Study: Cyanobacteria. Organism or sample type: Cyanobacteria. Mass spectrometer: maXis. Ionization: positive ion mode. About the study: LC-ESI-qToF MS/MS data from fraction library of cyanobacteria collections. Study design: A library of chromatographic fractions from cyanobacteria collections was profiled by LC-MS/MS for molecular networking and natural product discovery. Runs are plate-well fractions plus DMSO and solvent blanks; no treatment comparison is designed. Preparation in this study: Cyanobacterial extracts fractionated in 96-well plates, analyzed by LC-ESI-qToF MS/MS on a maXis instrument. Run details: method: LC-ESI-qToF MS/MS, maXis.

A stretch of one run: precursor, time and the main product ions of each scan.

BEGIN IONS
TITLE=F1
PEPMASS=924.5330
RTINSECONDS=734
159.006 344
227.008 999
363.011 445
364.018 330
431.009 368
440.401 263
494.676 335
597.370 287
652.018 487
664.080 263
683.464 339
720.024 320
863.705 296
864.718 440
891.699 521
892.704 516
911.581 291
922.219 430
END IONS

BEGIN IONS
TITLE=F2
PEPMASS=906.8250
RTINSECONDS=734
227.005 289
266.027 155
460.340 196
492.369 201
519.361 217
520.371 229
521.374 181
591.402 305
592.405 162
606.426 182
607.433 138
662.464 155
824.723 201
884.753 115
885.750 238
902.766 619
903.773 999
904.778 675
END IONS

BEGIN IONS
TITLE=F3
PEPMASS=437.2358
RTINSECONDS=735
127.143 40
184.888 51
188.866 43
240.261 41
300.970 44
301.177 46
320.873 51
321.872 40
371.174 52
435.167 39
435.214 77
435.294 27
437.236 999
END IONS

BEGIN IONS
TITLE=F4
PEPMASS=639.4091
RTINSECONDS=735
158.967 68
159.968 64
183.067 63
226.950 110
265.961 87
311.319 68
347.277 64
376.207 72
431.920 125
449.204 72
479.373 60
520.592 59
569.317 123
573.322 69
636.575 75
637.343 90
637.475 75
639.409 999
END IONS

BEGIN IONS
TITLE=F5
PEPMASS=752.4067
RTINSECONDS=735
226.949 57
311.196 32
466.534 31
501.533 30
632.442 43
639.305 33
684.430 31
693.354 72
694.351 45
695.367 42
696.359 36
709.379 999
710.383 590
711.379 862
712.384 327
713.390 90
740.505 45
749.549 34
END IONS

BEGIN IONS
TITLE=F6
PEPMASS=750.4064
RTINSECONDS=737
226.951 17
263.172 17
441.284 17
442.303 16
653.312 32
655.304 16
693.347 117
694.349 44
709.378 999
710.381 380
711.379 507
711.465 18
712.382 190
713.385 46
746.842 63
747.846 39
748.852 23
750.405 24
END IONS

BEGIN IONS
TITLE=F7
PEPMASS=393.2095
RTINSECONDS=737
120.986 55
122.096 43
158.963 64
189.093 44
194.157 37
226.949 92
262.863 34
269.049 45
366.419 35
391.165 64
393.208 999
END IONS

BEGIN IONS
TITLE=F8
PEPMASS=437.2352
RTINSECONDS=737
125.945 46
171.027 53
180.036 44
184.885 50
229.835 47
253.877 53
300.987 42
301.175 33
304.984 64
321.118 50
369.232 61
371.167 33
374.268 37
434.284 75
435.293 49
437.236 999
END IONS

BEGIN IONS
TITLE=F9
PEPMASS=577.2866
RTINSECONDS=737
163.155 212
282.313 480
283.306 344
284.802 220
285.279 184
292.311 192
317.062 176
329.243 224
394.872 200
496.655 200
507.148 204
507.307 188
511.926 196
536.573 364
573.845 300
574.417 280
575.427 999
575.615 180
END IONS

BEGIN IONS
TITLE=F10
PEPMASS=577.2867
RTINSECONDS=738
226.950 999
254.279 389
282.310 275
333.083 286
333.958 302
394.927 265
449.379 248
509.546 259
511.925 265
536.570 561
537.573 275
573.836 480
574.340 297
575.327 259
575.383 945
575.424 529
575.486 383
575.554 464
END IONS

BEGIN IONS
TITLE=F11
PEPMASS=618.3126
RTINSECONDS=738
191.145 111
226.952 119
315.056 999
316.059 262
317.054 772
318.055 180
333.067 559
335.067 439
521.222 976
522.225 235
523.219 549
562.252 245
577.286 773
578.283 310
579.281 439
580.284 182
614.336 122
615.334 165
END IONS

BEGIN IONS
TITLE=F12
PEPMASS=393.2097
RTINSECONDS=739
142.157 39
158.964 140
226.955 32
305.154 44
321.053 47
347.146 40
377.186 40
390.179 35
390.264 32
390.730 50
391.115 44
391.159 39
391.202 60
391.242 34
391.289 42
393.208 999
END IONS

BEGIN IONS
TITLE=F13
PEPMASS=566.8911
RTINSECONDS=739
108.088 102
129.988 112
158.964 531
186.885 121
226.950 999
282.289 102
294.937 421
309.337 178
362.925 887
363.935 131
366.944 110
430.911 538
431.920 131
492.540 142
522.572 108
529.826 123
537.578 108
563.379 163
END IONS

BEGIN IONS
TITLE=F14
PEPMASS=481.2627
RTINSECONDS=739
140.973 62
147.034 53
155.144 54
240.270 60
241.270 53
261.129 54
375.376 56
395.129 61
417.390 60
419.316 56
441.297 171
441.336 55
477.769 57
478.410 53
478.540 64
479.392 53
479.446 55
481.259 999
END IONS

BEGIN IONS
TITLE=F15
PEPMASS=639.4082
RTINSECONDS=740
158.962 65
170.096 61
221.123 73
226.953 152
229.168 67
261.116 65
275.135 58
368.082 71
397.177 58
417.180 64
431.913 58
520.577 61
524.526 65
558.544 64
569.315 92
595.913 60
607.390 64
639.404 999
END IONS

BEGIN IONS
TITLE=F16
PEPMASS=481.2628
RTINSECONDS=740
226.971 71
254.290 62
270.307 86
274.192 65
293.182 85
365.140 61
380.429 74
417.249 65
430.895 67
436.467 64
441.288 301
452.490 73
465.530 67
478.393 71
478.558 95
479.411 74
479.520 90
481.262 999
END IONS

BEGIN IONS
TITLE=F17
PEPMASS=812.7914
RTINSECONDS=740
119.088 393
150.130 409
158.962 440
226.954 779
265.961 999
311.164 448
362.925 409
365.052 401
412.332 519
634.897 456
675.914 433
776.007 409
776.247 802
776.535 810
777.006 401
783.520 417
809.587 551
812.801 543
END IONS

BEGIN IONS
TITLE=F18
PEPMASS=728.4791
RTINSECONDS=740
214.136 231
226.952 448
262.172 198
321.214 235
357.223 201
362.930 306
388.860 201
479.311 257
685.433 999
686.436 541
705.068 276
705.259 216
722.477 257
724.888 224
725.440 377
725.671 220
726.440 224
726.496 220
END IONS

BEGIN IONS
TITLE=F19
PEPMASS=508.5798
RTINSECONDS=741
61.067 25
129.037 25
193.195 25
228.235 24
233.239 24
243.945 25
256.262 35
373.062 33
426.294 28
437.238 37
441.295 43
442.289 33
463.401 48
464.401 30
505.307 28
506.522 43
506.564 75
508.581 999
END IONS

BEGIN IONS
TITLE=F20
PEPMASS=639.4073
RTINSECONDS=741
157.156 63
158.966 77
225.173 60
227.962 62
228.969 73
231.007 63
265.965 111
294.933 66
304.113 61
353.124 61
362.934 68
492.543 61
569.313 97
589.015 83
619.442 63
629.658 63
636.388 63
639.405 999
END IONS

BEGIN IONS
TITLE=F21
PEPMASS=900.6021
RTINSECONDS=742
226.950 109
519.234 98
520.243 380
547.275 77
548.276 78
575.264 156
576.264 122
593.271 98
606.283 999
607.284 364
608.286 68
635.288 88
661.301 78
843.536 69
883.542 101
885.544 83
886.555 193
887.558 108
END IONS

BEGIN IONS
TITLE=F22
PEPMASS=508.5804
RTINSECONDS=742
129.988 30
137.132 28
147.119 31
236.910 29
265.966 48
272.156 34
284.138 29
284.291 56
287.145 31
319.313 31
334.210 31
354.363 30
434.254 29
437.248 46
441.290 33
465.255 29
506.563 36
508.581 999
END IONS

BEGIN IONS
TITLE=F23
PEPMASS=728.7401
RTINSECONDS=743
157.098 423
158.966 686
226.949 847
347.243 440
362.931 466
403.237 466
525.844 432
540.872 923
657.361 550
685.435 999
686.431 906
713.853 440
716.493 508
724.881 559
725.284 449
725.374 898
725.725 482
728.735 500
END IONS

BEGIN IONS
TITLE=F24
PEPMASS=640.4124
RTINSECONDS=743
108.080 252
122.093 177
158.970 197
183.058 201
226.952 224
227.961 350
232.980 205
237.149 244
265.967 209
427.977 181
508.959 181
569.317 460
579.457 185
581.298 197
637.400 299
637.466 252
637.901 181
640.410 999
END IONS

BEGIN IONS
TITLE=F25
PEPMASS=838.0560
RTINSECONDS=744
159.005 245
227.008 999
363.015 109
367.283 80
431.017 247
475.437 76
524.477 79
567.030 260
567.113 79
593.060 82
635.030 82
703.034 259
733.860 85
771.664 127
801.995 145
802.238 98
802.492 118
827.262 90
END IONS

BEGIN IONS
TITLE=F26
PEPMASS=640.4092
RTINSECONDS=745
145.168 678
165.049 544
200.147 611
227.011 799
244.083 477
263.189 999
267.042 488
317.285 555
338.036 488
432.032 566
440.376 488
469.483 488
539.499 633
553.436 511
569.454 888
637.560 688
638.694 511
638.755 599
END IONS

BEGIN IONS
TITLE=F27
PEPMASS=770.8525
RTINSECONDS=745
159.005 370
189.144 139
227.009 999
257.020 115
282.918 141
363.014 175
382.352 119
416.703 110
430.381 123
431.020 510
432.028 128
470.043 260
499.029 573
500.019 155
567.032 545
635.042 227
695.642 119
703.045 153
END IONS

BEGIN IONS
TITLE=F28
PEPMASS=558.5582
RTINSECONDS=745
189.170 327
216.972 379
227.005 999
249.975 379
259.182 327
269.701 422
298.068 379
312.363 379
352.891 448
352.969 508
355.059 439
365.380 396
369.061 362
420.997 336
425.222 370
490.424 405
515.464 620
556.705 353
END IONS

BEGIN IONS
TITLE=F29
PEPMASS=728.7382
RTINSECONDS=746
159.004 152
175.081 152
201.002 158
227.008 228
295.007 174
320.942 194
393.975 152
431.732 183
447.410 163
526.464 155
547.161 152
657.521 194
685.604 999
687.613 160
707.801 183
724.846 214
725.634 250
725.781 174
END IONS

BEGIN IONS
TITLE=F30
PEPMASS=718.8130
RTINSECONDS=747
121.102 115
158.964 316
205.127 119
207.133 115
226.952 247
291.878 101
362.933 174
447.908 113
589.353 126
600.386 105
655.625 105
675.837 109
715.422 145
715.470 199
715.545 142
716.558 126
716.792 151
718.815 999
END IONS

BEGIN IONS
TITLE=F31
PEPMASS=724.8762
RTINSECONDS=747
226.956 369
381.271 185
456.317 188
510.823 181
591.517 275
621.430 304
622.388 185
650.432 195
669.962 199
685.435 999
686.447 358
687.429 210
688.949 185
696.276 210
721.502 192
722.517 355
722.691 264
724.885 279
END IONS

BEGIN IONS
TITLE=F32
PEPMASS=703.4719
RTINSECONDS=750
158.965 161
180.116 63
226.952 999
227.954 92
244.176 63
294.943 90
362.928 250
430.914 626
498.903 159
499.899 64
533.393 76
566.888 336
639.398 113
651.414 78
701.086 65
701.399 179
701.504 64
701.555 114
END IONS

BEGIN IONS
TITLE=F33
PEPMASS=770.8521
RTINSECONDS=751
94.072 66
158.962 219
226.953 999
227.949 95
228.951 61
294.942 72
362.928 260
430.913 211
431.925 90
483.320 82
498.900 254
566.887 141
634.878 216
635.872 84
702.867 123
739.753 65
739.990 77
770.844 192
END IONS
